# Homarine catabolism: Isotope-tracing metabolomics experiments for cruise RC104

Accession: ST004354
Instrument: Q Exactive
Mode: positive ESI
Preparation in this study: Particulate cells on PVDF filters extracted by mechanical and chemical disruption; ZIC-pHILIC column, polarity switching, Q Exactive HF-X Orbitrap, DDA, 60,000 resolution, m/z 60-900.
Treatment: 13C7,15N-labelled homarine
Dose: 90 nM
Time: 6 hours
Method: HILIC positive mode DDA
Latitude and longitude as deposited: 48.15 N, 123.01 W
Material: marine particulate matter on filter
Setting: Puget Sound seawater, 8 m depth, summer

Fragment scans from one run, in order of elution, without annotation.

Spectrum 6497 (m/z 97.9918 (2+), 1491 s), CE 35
56.9656	999
81.0454	119
57.0456	50
74.9762	35

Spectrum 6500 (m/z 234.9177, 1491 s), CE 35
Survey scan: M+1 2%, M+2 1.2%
128.9537	999

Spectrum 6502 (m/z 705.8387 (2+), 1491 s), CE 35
466.8428	999
128.9537	718
764.7396	259
446.8466	142
822.7423	140
870.7040	65
658.7750	59
467.3448	54

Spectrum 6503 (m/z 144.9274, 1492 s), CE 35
144.9275	999
121.9664	18
97.0765	14
119.0645	12
82.0135	11
115.0682	11
122.8850	11
54.0430	11
66.9978	10

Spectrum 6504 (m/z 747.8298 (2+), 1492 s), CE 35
128.9537	999
499.8287	769
870.7039	450
888.7145	176
764.7391	83
500.3302	56
658.7761	45

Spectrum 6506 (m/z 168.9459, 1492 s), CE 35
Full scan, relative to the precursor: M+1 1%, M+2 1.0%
128.9537	999

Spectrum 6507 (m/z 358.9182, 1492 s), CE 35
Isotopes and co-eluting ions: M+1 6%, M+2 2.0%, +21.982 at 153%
128.9537	999
340.8821	175
234.9179	60

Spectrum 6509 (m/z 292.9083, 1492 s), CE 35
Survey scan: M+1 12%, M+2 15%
128.9537	999
292.9082	197
226.9366	92
146.9257	81

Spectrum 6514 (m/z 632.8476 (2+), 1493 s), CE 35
446.8465	999
128.9537	643
764.7398	82
340.8822	81
464.8575	64
234.9178	32

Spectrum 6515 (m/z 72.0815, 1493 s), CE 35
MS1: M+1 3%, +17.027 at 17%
72.0815	999
55.0551	253
57.0581	93
56.0503	9

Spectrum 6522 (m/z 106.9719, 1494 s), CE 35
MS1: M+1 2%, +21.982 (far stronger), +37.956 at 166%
58.9016	999
54.6970	947
87.8317	944
93.5378	933
66.1682	906
63.6351	899
63.5613	875
68.9130	820
61.2114	816
68.5031	759

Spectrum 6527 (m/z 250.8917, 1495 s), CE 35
144.9275	999
128.9537	76

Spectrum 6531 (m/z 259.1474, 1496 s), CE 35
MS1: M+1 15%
128.9537	999
144.9276	38
221.2276	31

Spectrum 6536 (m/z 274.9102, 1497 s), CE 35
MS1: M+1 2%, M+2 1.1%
128.9537	999
274.9103	69
234.9178	54

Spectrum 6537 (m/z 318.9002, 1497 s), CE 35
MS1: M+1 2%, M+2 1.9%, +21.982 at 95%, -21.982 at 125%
128.9537	999
274.9103	291
234.9177	55

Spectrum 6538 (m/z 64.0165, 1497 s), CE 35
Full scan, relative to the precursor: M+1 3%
56.4637	999

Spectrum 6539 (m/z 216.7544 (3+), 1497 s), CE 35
143.9997	999
142.9964	792
161.0264	768
160.0230	608
96.0530	379
95.0497	334
106.0486	121
173.0813	110
105.0450	102
155.0706	79
58.0741	77
57.0707	74
111.0446	72
128.9538	49
72.0815	48
205.5611	41
273.6732	41
54.0428	39
65.7488	37
137.2200	36
356.3520	36
159.0309	36

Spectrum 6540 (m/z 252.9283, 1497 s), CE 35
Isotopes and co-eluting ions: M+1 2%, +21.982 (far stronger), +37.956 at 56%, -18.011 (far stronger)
128.9537	999
146.9256	125
234.9178	64
226.9365	46

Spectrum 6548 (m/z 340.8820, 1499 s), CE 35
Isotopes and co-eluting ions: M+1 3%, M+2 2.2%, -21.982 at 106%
128.9537	999
340.8821	129
234.9179	86

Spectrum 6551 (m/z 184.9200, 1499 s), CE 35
144.9275	999
128.9537	155

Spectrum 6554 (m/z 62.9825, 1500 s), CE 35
62.9825	999
57.3686	14

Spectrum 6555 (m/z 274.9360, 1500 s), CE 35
128.9537	999
234.9178	54

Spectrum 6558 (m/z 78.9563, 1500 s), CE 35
78.9564	999
56.9656	34
63.4243	26
63.9985	26
75.1393	26
69.4078	26
51.2910	25
59.1441	25
65.5031	23
54.5212	23
53.2651	23
